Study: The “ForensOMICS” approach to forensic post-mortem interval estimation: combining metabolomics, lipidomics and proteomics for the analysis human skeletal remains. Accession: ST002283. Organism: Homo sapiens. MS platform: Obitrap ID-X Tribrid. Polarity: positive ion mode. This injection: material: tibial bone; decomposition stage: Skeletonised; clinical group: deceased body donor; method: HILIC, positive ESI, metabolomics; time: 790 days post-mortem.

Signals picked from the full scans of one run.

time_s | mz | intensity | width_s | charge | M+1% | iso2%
221 | 359.192 | 4.6e4 | 7 | - | - | -
222 | 116.070 | 3.4e5 | 3 | 1 | 9 | -
222 | 322.137 | 1.5e5 | 7 | - | - | -
222 | 409.169 | 5.7e4 | 5 | - | - | -
222 | 425.310 | 5.0e4 | 15 | - | - | -
222 | 295.226 | 5.0e4 | 9 | - | - | -
222 | 578.746 | 4.9e4 | 5 | - | - | -
222 | 606.368 | 1.1e5 | 13 | - | - | -
222 | 387.187 | 6.1e4 | 6 | - | - | -
222 | 672.909 | 5.8e4 | 11 | - | - | -
222 | 206.174 | 4.7e4 | 4 | - | - | -
223 | 285.155 | 1.4e5 | 4 | - | - | -
223 | 628.381 | 1.1e5 | 12 | 2 | 60 | -
223 | 650.394 | 1.0e5 | 12 | 2 | 54 | -
223 | 307.137 | 7.9e4 | 6 | - | - | -
223 | 694.420 | 7.1e4 | 14 | 2 | 86 | -
223 | 443.340 | 6.8e4 | 6 | - | - | -
223 | 217.154 | 5.9e4 | 6 | - | - | -
223 | 337.149 | 5.2e4 | 8 | - | - | -
223 | 275.171 | 4.7e4 | 4 | - | - | -
223 | 244.128 | 2.1e5 | 6 | - | - | -
223 | 167.081 | 9.0e4 | 5 | - | - | -
224 | 141.065 | 2.9e5 | 5 | - | - | -
224 | 252.095 | 2.1e5 | 4 | - | - | -
224 | 242.113 | 1.3e5 | 27 | - | - | -
224 | 672.408 | 1.2e5 | 12 | - | - | -
224 | 568.399 | 1.1e5 | 24 | - | - | -
224 | 240.134 | 9.9e4 | 9 | - | - | -
224 | 254.112 | 9.0e4 | 6 | - | - | -
224 | 115.075 | 7.3e4 | 5 | - | - | -
224 | 139.086 | 7.0e4 | 6 | - | - | -
224 | 572.932 | 6.7e4 | 9 | - | - | -
224 | 467.802 | 6.4e4 | 5 | - | - | -
224 | 269.112 | 6.1e4 | 5 | - | - | -
224 | 537.534 | 5.5e4 | 24 | - | - | -
224 | 511.827 | 5.5e4 | 21 | - | - | -
224 | 668.982 | 5.5e4 | 26 | - | - | -
224 | 550.919 | 5.4e4 | 8 | - | - | -
224 | 627.435 | 5.3e4 | 12 | 3 | 61 | -
224 | 223.107 | 5.1e4 | 8 | - | - | -
224 | 950.723 | 5.0e4 | 11 | - | - | -
224 | 273.045 | 4.8e4 | 4 | - | - | -
224 | 286.139 | 1.2e5 | 5 | - | - | -
224 | 173.461 | 1.1e5 | 3 | - | - | -
224 | 308.121 | 9.9e4 | 5 | - | - | -
224 | 128.070 | 8.6e4 | 4 | - | - | -
224 | 175.120 | 7.3e4 | 5 | - | - | -
225 | 114.102 | 1.3e5 | 5 | - | - | -
226 | 105.070 | 1.7e5 | 4 | - | - | -
226 | 135.091 | 1.2e5 | 5 | - | - | -
226 | 716.434 | 8.8e4 | 11 | 2 | 45 | -
226 | 651.455 | 8.6e4 | 5 | - | - | -
226 | 385.208 | 7.7e4 | 7 | - | - | -
226 | 539.716 | 6.5e4 | 5 | - | - | -
226 | 122.096 | 6.5e4 | 4 | - | - | -
226 | 279.106 | 6.4e4 | 4 | - | - | -
226 | 227.102 | 6.4e4 | 13 | - | - | -
226 | 249.084 | 6.2e4 | 11 | - | - | -
226 | 310.137 | 5.8e4 | 4 | - | - | -
226 | 902.626 | 5.8e4 | 11 | - | - | -
226 | 238.118 | 5.2e4 | 8 | - | - | -
226 | 543.313 | 5.2e4 | 4 | - | - | -
226 | 363.164 | 5.2e4 | 5 | - | - | -
226 | 336.152 | 4.8e4 | 5 | - | - | -
226 | 169.133 | 7.3e4 | 12 | - | - | -
227 | 155.081 | 1.1e5 | 5 | - | - | -
229 | 166.097 | 2.0e5 | 5 | - | - | -
229 | 220.061 | 5.1e4 | 5 | - | - | -
229 | 384.295 | 5.0e4 | 37 | - | - | -
230 | 411.223 | 8.6e4 | 13 | - | - | -
230 | 186.123 | 7.8e4 | 5 | - | - | -
230 | 257.112 | 6.1e4 | 6 | - | - | -
230 | 279.158 | 5.1e4 | 8 | - | - | -
230 | 443.249 | 4.7e4 | 6 | - | - | -
230 | 627.100 | 4.6e4 | 8 | - | - | -
230 | 293.243 | 1.4e5 | 6 | - | - | -
231 | 123.091 | 5.4e4 | 6 | - | - | -
232 | 506.260 | 1.3e5 | 6 | 1 | 29 | -
232 | 142.097 | 9.0e4 | 5 | - | - | -
232 | 569.068 | 5.1e4 | 13 | - | - | -
232 | 606.368 | 4.9e4 | 5 | - | - | -
232 | 204.159 | 8.4e4 | 6 | - | - | -
232 | 415.266 | 5.4e4 | 7 | - | - | -
233 | 244.129 | 1.8e5 | 5 | - | - | -
233 | 270.144 | 9.5e4 | 7 | - | - | -
233 | 184.985 | 5.2e4 | 53 | - | - | -
233 | 370.208 | 2.3e5 | 8 | - | - | -
233 | 185.091 | 1.0e5 | 9 | - | - | -
233 | 309.153 | 7.7e4 | 6 | - | - | -
233 | 113.107 | 5.7e4 | 6 | - | - | -
233 | 287.171 | 5.6e4 | 7 | - | - | -
233 | 611.386 | 5.1e4 | 7 | - | - | -
233 | 321.154 | 5.0e4 | 5 | - | - | -
234 | 125.107 | 2.7e5 | 5 | - | - | -
234 | 455.261 | 6.0e4 | 9 | - | - | -
234 | 209.091 | 1.4e5 | 5 | - | - | -
234 | 243.133 | 6.1e4 | 6 | - | - | -
234 | 304.128 | 5.2e4 | 4 | - | - | -
234 | 798.499 | 4.6e4 | 7 | - | - | -
235 | 183.076 | 2.0e5 | 6 | - | - | -
235 | 226.118 | 2.0e5 | 11 | - | - | -
235 | 229.118 | 1.4e5 | 11 | - | - | -
235 | 296.121 | 9.1e4 | 12 | - | - | -
235 | 244.154 | 6.0e4 | 4 | - | - | -
235 | 248.100 | 4.9e4 | 4 | - | - | -
235 | 157.097 | 4.6e4 | 5 | - | - | -
236 | 327.165 | 3.3e5 | 6 | 1 | 15 | -
236 | 378.177 | 2.4e5 | 5 | 1 | 20 | -
236 | 200.102 | 2.2e5 | 5 | - | - | -
236 | 251.100 | 1.8e5 | 9 | - | - | -
236 | 457.240 | 1.6e5 | 4 | - | - | -
236 | 444.244 | 1.6e5 | 6 | - | - | -
236 | 858.599 | 1.5e5 | 2 | - | - | -
236 | 418.169 | 1.2e5 | 3 | - | - | -
236 | 298.139 | 1.1e5 | 6 | - | - | -
236 | 508.456 | 1.1e5 | 28 | - | - | -
236 | 255.112 | 9.4e4 | 5 | - | - | -
236 | 182.092 | 9.3e4 | 6 | - | - | -
236 | 685.564 | 7.8e4 | 4 | - | - | -
236 | 627.100 | 7.2e4 | 3 | - | - | -
236 | 245.095 | 6.9e4 | 4 | - | - | -
236 | 454.277 | 6.8e4 | 2 | - | - | -
236 | 722.508 | 6.6e4 | 20 | - | - | -
236 | 441.245 | 6.6e4 | 3 | - | - | -
236 | 343.137 | 6.6e4 | 5 | - | - | -
236 | 745.585 | 6.5e4 | 7 | - | - | -
236 | 402.246 | 6.5e4 | 5 | - | - | -
236 | 393.209 | 6.4e4 | 10 | - | - | -
236 | 241.118 | 6.2e4 | 6 | - | - | -
236 | 694.420 | 6.2e4 | 10 | - | - | -
236 | 776.484 | 6.1e4 | 6 | - | - | -
236 | 757.034 | 6.0e4 | 2 | - | - | -
236 | 441.281 | 5.8e4 | 2 | - | - | -
236 | 646.969 | 5.8e4 | 9 | - | - | -
236 | 651.455 | 5.7e4 | 10 | - | - | -
236 | 602.943 | 5.3e4 | 18 | - | - | -
236 | 469.862 | 5.0e4 | 14 | - | - | -
236 | 174.087 | 5.0e4 | 3 | - | - | -
236 | 274.273 | 4.6e4 | 14 | - | - | -
236 | 238.058 | 4.6e4 | 3 | - | - | -
237 | 389.251 | 6.9e4 | 3 | - | - | -
237 | 356.192 | 5.1e4 | 5 | - | - | -
237 | 113.071 | 6.5e4 | 6 | - | - | -
237 | 320.121 | 6.0e4 | 5 | - | - | -
238 | 159.076 | 2.8e5 | 5 | - | - | -
238 | 185.139 | 2.0e5 | 6 | - | - | -
238 | 228.134 | 1.8e5 | 6 | - | - | -
238 | 300.191 | 1.8e5 | 5 | 1 | 17 | -
238 | 396.224 | 1.4e5 | 6 | - | - | -
238 | 344.192 | 1.3e5 | 6 | - | - | -
238 | 418.206 | 1.0e5 | 5 | - | - | -
238 | 140.052 | 9.6e4 | 6 | - | - | -
238 | 161.107 | 8.9e4 | 4 | - | - | -
238 | 353.181 | 8.5e4 | 19 | - | - | -
238 | 250.116 | 7.5e4 | 6 | - | - | -
238 | 341.181 | 7.4e4 | 6 | - | - | -
238 | 284.123 | 6.9e4 | 6 | - | - | -
238 | 228.159 | 6.8e4 | 6 | - | - | -
238 | 198.123 | 3.0e5 | 5 | - | - | -
238 | 220.105 | 1.0e5 | 5 | - | - | -
238 | 436.216 | 6.9e4 | 6 | - | - | -
238 | 203.040 | 5.9e4 | 6 | - | - | -
238 | 199.107 | 5.8e4 | 13 | - | - | -
238 | 529.297 | 5.7e4 | 5 | - | - | -
238 | 295.137 | 5.4e4 | 4 | - | - | -
239 | 280.126 | 5.3e4 | 5 | - | - | -
240 | 178.108 | 7.3e4 | 5 | - | - | -
240 | 266.110 | 2.5e5 | 6 | - | - | -
240 | 226.068 | 9.4e4 | 6 | - | - | -
240 | 359.192 | 6.3e4 | 11 | - | - | -
240 | 328.232 | 6.1e4 | 6 | - | - | -
240 | 181.097 | 5.0e4 | 8 | - | - | -
241 | 219.112 | 8.1e4 | 5 | - | - | -
241 | 131.081 | 7.1e4 | 9 | - | - | -
241 | 241.096 | 6.7e4 | 5 | - | - | -
241 | 968.164 | 5.0e4 | 3 | - | - | -
241 | 282.105 | 4.8e4 | 4 | - | - | -
242 | 103.099 | 1.7e5 | 4 | - | - | -
242 | 538.010 | 1.7e5 | 2 | - | - | -
242 | 764.547 | 1.6e5 | 4 | 1 | 46 | -
242 | 445.287 | 1.1e5 | 9 | - | - | -
242 | 622.440 | 8.3e4 | 4 | - | - | -
242 | 612.503 | 8.0e4 | 27 | - | - | -
242 | 382.208 | 7.8e4 | 5 | - | - | -
242 | 732.459 | 6.2e4 | 4 | - | - | -
242 | 822.571 | 5.9e4 | 24 | - | - | -
242 | 482.261 | 5.6e4 | 3 | - | - | -
242 | 612.425 | 5.5e4 | 9 | - | - | -
242 | 945.650 | 5.3e4 | 5 | - | - | -
242 | 523.000 | 2.9e5 | 3 | - | - | -
242 | 835.584 | 2.8e5 | 9 | - | - | -
242 | 778.044 | 2.8e5 | 5 | - | - | -
242 | 563.402 | 1.9e5 | 6 | - | - | -
242 | 616.958 | 1.3e5 | 3 | - | - | -
242 | 993.747 | 1.0e5 | 21 | - | - | -
242 | 543.339 | 9.8e4 | 2 | - | - | -
242 | 584.356 | 7.9e4 | 2 | - | - | -
242 | 880.614 | 7.7e4 | 8 | - | - | -
242 | 385.208 | 7.6e4 | 6 | - | - | -
242 | 607.762 | 7.2e4 | 47 | - | - | -
242 | 120.080 | 6.5e4 | 6 | - | - | -
242 | 494.318 | 6.3e4 | 2 | - | - | -
242 | 656.400 | 5.8e4 | 3 | - | - | -
242 | 842.023 | 4.8e4 | 16 | - | - | -
242 | 582.370 | 4.6e4 | 6 | - | - | -
242 | 260.123 | 4.6e4 | 6 | - | - | -
242 | 950.723 | 4.6e4 | 6 | - | - | -
242 | 325.150 | 4.6e4 | 2 | - | - | -
242 | 383.192 | 4.6e4 | 5 | - | - | -
244 | 158.024 | 1.9e5 | 5 | - | - | -
244 | 636.779 | 9.7e4 | 10 | 3 | 92 | -
244 | 606.368 | 7.6e4 | 7 | - | - | -
244 | 467.802 | 6.9e4 | 8 | - | - | -
245 | 203.138 | 3.0e5 | 6 | - | - | -
245 | 578.077 | 2.1e5 | 3 | 3 | 107 | -
245 | 552.685 | 2.0e5 | 2 | - | - | -
245 | 483.376 | 1.7e5 | 8 | 2 | 63 | -
245 | 256.128 | 1.3e5 | 16 | - | - | -
245 | 549.061 | 1.3e5 | 10 | - | - | -
245 | 843.581 | 1.3e5 | 4 | - | - | -
245 | 552.482 | 1.1e5 | 9 | - | - | -
245 | 568.477 | 9.9e4 | 5 | - | - | -
245 | 923.637 | 9.8e4 | 7 | 2 | 106 | -
245 | 539.383 | 9.7e4 | 8 | 3 | 118 | -
245 | 524.373 | 9.6e4 | 9 | - | - | -
245 | 597.045 | 6.6e4 | 12 | - | - | -
245 | 424.363 | 6.6e4 | 5 | - | - | -
245 | 172.152 | 6.2e4 | 7 | - | - | -
245 | 936.564 | 5.6e4 | 7 | - | - | -
245 | 420.404 | 5.1e4 | 14 | - | - | -
245 | 627.101 | 4.8e4 | 6 | - | - | -
245 | 513.386 | 3.3e5 | 12 | 1 | 24 | -
245 | 153.063 | 3.1e5 | 5 | - | - | -
245 | 857.597 | 3.0e5 | 2 | 2 | 62 | -
245 | 160.680 | 2.9e5 | 2 | - | - | -
245 | 159.538 | 2.8e5 | 2 | - | - | -
245 | 687.431 | 2.7e5 | 4 | - | - | -
245 | 665.418 | 2.7e5 | 3 | 1 | 29 | -
245 | 535.901 | 2.7e5 | 5 | 2 | 45 | -
245 | 836.085 | 2.5e5 | 3 | 2 | 52 | -
245 | 491.373 | 2.4e5 | 5 | - | - | -
245 | 563.067 | 2.4e5 | 3 | - | - | -
245 | 860.664 | 2.4e5 | 4 | 1 | 54 | -
245 | 904.691 | 2.2e5 | 8 | 1 | 66 | -
245 | 161.114 | 2.2e5 | 5 | - | - | -
245 | 992.744 | 2.1e5 | 4 | - | - | -
245 | 523.000 | 2.1e5 | 3 | 3 | 102 | -
245 | 816.638 | 2.1e5 | 3 | 1 | 66 | -
245 | 948.717 | 2.0e5 | 3 | 1 | 71 | -
245 | 690.494 | 1.9e5 | 7 | - | - | -
245 | 592.418 | 1.9e5 | 7 | 3 | 95 | -
245 | 684.560 | 1.9e5 | 3 | - | - | -
245 | 778.545 | 1.9e5 | 3 | - | - | -
245 | 709.444 | 1.9e5 | 6 | 2 | 118 | -
245 | 599.378 | 1.8e5 | 3 | 2 | 69 | -
245 | 508.659 | 1.8e5 | 3 | - | - | -
245 | 753.470 | 1.8e5 | 4 | 2 | 88 | -
245 | 772.613 | 1.8e5 | 8 | 1 | 65 | -
245 | 832.634 | 1.8e5 | 3 | 1 | 55 | -
245 | 819.510 | 1.7e5 | 3 | 2 | 74 | -
245 | 775.483 | 1.6e5 | 5 | 2 | 88 | -
245 | 728.587 | 1.6e5 | 4 | 1 | 57 | -
245 | 876.660 | 1.6e5 | 4 | 1 | 48 | -
245 | 438.378 | 1.6e5 | 3 | - | - | -
245 | 143.081 | 1.5e5 | 5 | - | - | -
245 | 920.684 | 1.5e5 | 3 | 1 | 46 | -
245 | 879.610 | 1.5e5 | 5 | 2 | 134 | -
245 | 493.984 | 1.5e5 | 8 | - | - | -
245 | 159.535 | 1.4e5 | 5 | - | - | -
245 | 489.313 | 1.4e5 | 3 | - | - | -
245 | 526.430 | 1.3e5 | 9 | - | - | -
245 | 797.496 | 1.3e5 | 3 | 2 | 100 | -
245 | 565.360 | 1.3e5 | 3 | - | - | -
245 | 555.352 | 1.3e5 | 3 | 2 | 59 | -
245 | 581.701 | 1.3e5 | 3 | 3 | 118 | -
245 | 553.724 | 1.2e5 | 8 | 3 | 148 | -
245 | 744.582 | 1.2e5 | 3 | - | - | -
245 | 822.070 | 1.2e5 | 5 | - | - | -
245 | 696.436 | 1.2e5 | 8 | - | - | -
245 | 964.713 | 1.2e5 | 4 | 1 | 62 | -
245 | 788.607 | 1.1e5 | 10 | 1 | 68 | -
245 | 570.456 | 1.1e5 | 3 | - | - | -
245 | 533.340 | 1.1e5 | 6 | - | - | -
245 | 141.113 | 1.1e5 | 4 | - | - | -
245 | 656.529 | 1.1e5 | 5 | - | - | -
245 | 568.733 | 1.1e5 | 9 | - | - | -
245 | 555.313 | 1.0e5 | 6 | - | - | -
245 | 700.556 | 1.0e5 | 3 | - | - | -
245 | 596.376 | 1.0e5 | 6 | - | - | -
245 | 616.958 | 1.0e5 | 4 | - | - | -
245 | 611.387 | 9.9e4 | 3 | - | - | -
245 | 598.085 | 9.7e4 | 3 | - | - | -
245 | 865.593 | 9.6e4 | 5 | - | - | -
245 | 760.460 | 9.3e4 | 3 | - | - | -
245 | 512.414 | 9.1e4 | 6 | - | - | -
245 | 496.420 | 9.1e4 | 5 | - | - | -
245 | 371.227 | 8.8e4 | 3 | - | - | -
245 | 538.344 | 8.4e4 | 5 | - | - | -
245 | 468.389 | 8.3e4 | 3 | - | - | -
245 | 508.993 | 7.9e4 | 3 | - | - | -
245 | 902.624 | 7.8e4 | 5 | - | - | -
245 | 332.330 | 7.5e4 | 3 | - | - | -
245 | 583.743 | 6.9e4 | 5 | - | - | -
245 | 479.643 | 6.7e4 | 5 | - | - | -
245 | 173.092 | 6.5e4 | 3 | - | - | -
245 | 332.127 | 6.1e4 | 8 | - | - | -
245 | 653.413 | 6.1e4 | 13 | - | - | -
245 | 397.208 | 6.0e4 | 8 | - | - | -
245 | 103.955 | 6.0e4 | 4 | - | - | -
245 | 423.777 | 5.2e4 | 4 | - | - | -
245 | 892.539 | 4.9e4 | 18 | - | - | -
246 | 326.377 | 2.9e5 | 4 | 1 | 28 | -
246 | 799.555 | 2.5e5 | 6 | 2 | 80 | -
246 | 173.463 | 2.4e5 | 3 | - | - | -
246 | 607.428 | 1.8e5 | 8 | - | - | -
246 | 640.535 | 1.6e5 | 5 | 1 | 63 | -
246 | 621.894 | 1.5e5 | 3 | - | - | -
246 | 563.737 | 1.4e5 | 5 | - | - | -
246 | 823.556 | 1.3e5 | 3 | - | - | -
246 | 731.959 | 1.2e5 | 5 | - | - | -
246 | 274.139 | 1.1e5 | 5 | - | - | -
246 | 521.335 | 1.1e5 | 3 | - | - | -
246 | 822.553 | 1.0e5 | 4 | - | - | -
246 | 534.387 | 9.5e4 | 6 | - | - | -
246 | 349.183 | 9.1e4 | 5 | - | - | -
246 | 296.121 | 8.3e4 | 5 | - | - | -
246 | 556.440 | 7.7e4 | 5 | - | - | -
246 | 600.467 | 7.0e4 | 9 | - | - | -
246 | 415.218 | 6.7e4 | 8 | - | - | -
246 | 614.482 | 6.6e4 | 9 | - | - | -
246 | 804.488 | 6.3e4 | 5 | - | - | -
246 | 848.513 | 6.0e4 | 10 | - | - | -
246 | 946.152 | 6.0e4 | 16 | - | - | -
246 | 309.226 | 5.9e4 | 8 | - | - | -
246 | 543.841 | 5.9e4 | 5 | - | - | -
246 | 453.784 | 5.9e4 | 10 | - | - | -
247 | 160.122 | 1.0e5 | 3 | - | - | -
247 | 144.113 | 1.0e5 | 5 | - | - | -
247 | 112.087 | 7.6e4 | 6 | - | - | -
248 | 212.139 | 8.5e4 | 5 | - | - | -
249 | 160.085 | 1.2e5 | 6 | - | - | -
249 | 292.126 | 2.7e5 | 6 | 1 | 19 | -
249 | 170.092 | 6.8e4 | 5 | - | - | -
249 | 208.119 | 4.6e4 | 3 | - | - | -
250 | 424.219 | 9.4e4 | 8 | - | - | -
250 | 328.197 | 8.0e4 | 5 | - | - | -
250 | 384.224 | 7.4e4 | 5 | - | - | -
250 | 370.208 | 5.5e4 | 6 | - | - | -
250 | 392.191 | 5.2e4 | 8 | - | - | -
250 | 550.919 | 4.7e4 | 15 | - | - | -
251 | 150.058 | 9.6e4 | 5 | - | - | -
251 | 311.170 | 9.5e4 | 5 | - | - | -
251 | 363.165 | 8.8e4 | 6 | - | - | -
251 | 385.208 | 8.8e4 | 8 | - | - | -
251 | 385.148 | 7.2e4 | 5 | - | - | -
251 | 346.139 | 5.9e4 | 8 | - | - | -
251 | 113.107 | 5.9e4 | 6 | - | - | -
251 | 183.112 | 5.0e4 | 19 | - | - | -
251 | 406.206 | 4.8e4 | 5 | - | - | -
251 | 200.164 | 2.1e5 | 5 | 1 | 14 | -
251 | 133.031 | 1.6e5 | 5 | - | - | -
251 | 441.245 | 9.5e4 | 8 | - | - | -
251 | 428.250 | 6.5e4 | 6 | - | - | -
252 | 463.227 | 5.2e4 | 8 | - | - | -
252 | 172.040 | 4.6e4 | 4 | - | - | -
252 | 201.123 | 1.4e5 | 5 | - | - | -
253 | 300.155 | 2.0e5 | 15 | - | - | -
253 | 282.144 | 5.3e4 | 15 | - | - | -
253 | 158.128 | 9.0e4 | 5 | - | - | -
253 | 275.102 | 6.2e4 | 5 | - | - | -
254 | 669.323 | 1.6e5 | 7 | 1 | 37 | -
254 | 156.076 | 1.4e5 | 6 | - | - | -
254 | 489.242 | 7.7e4 | 6 | - | - | -
255 | 351.163 | 1.0e5 | 9 | - | - | -
255 | 139.047 | 9.7e4 | 6 | - | - | -
255 | 312.155 | 1.7e5 | 7 | - | - | -
255 | 243.133 | 1.6e5 | 6 | - | - | -
255 | 329.181 | 1.3e5 | 5 | - | - | -
255 | 322.136 | 1.2e5 | 11 | - | - | -
255 | 467.260 | 9.5e4 | 8 | - | - | -
255 | 642.110 | 8.8e4 | 5 | - | - | -
255 | 157.060 | 8.2e4 | 5 | - | - | -
255 | 539.717 | 7.5e4 | 8 | - | - | -
255 | 337.148 | 6.5e4 | 8 | - | - | -
255 | 945.650 | 6.3e4 | 5 | - | - | -
255 | 346.277 | 6.2e4 | 14 | - | - | -
255 | 356.192 | 6.1e4 | 11 | - | - | -
255 | 384.296 | 5.9e4 | 12 | - | - | -
255 | 286.139 | 5.9e4 | 8 | - | - | -
255 | 343.197 | 5.9e4 | 5 | - | - | -
255 | 479.256 | 5.8e4 | 2 | - | - | -
255 | 149.023 | 5.2e4 | 63 | - | - | -
255 | 455.261 | 4.8e4 | 13 | - | - | -
255 | 365.180 | 4.7e4 | 6 | - | - | -
256 | 265.115 | 5.6e4 | 6 | - | - | -
256 | 124.087 | 3.3e5 | 5 | - | - | -
256 | 378.175 | 1.2e5 | 5 | - | - | -
256 | 110.060 | 7.0e4 | 7 | - | - | -
256 | 155.117 | 5.8e4 | 5 | - | - | -
256 | 180.149 | 5.8e4 | 6 | - | - | -
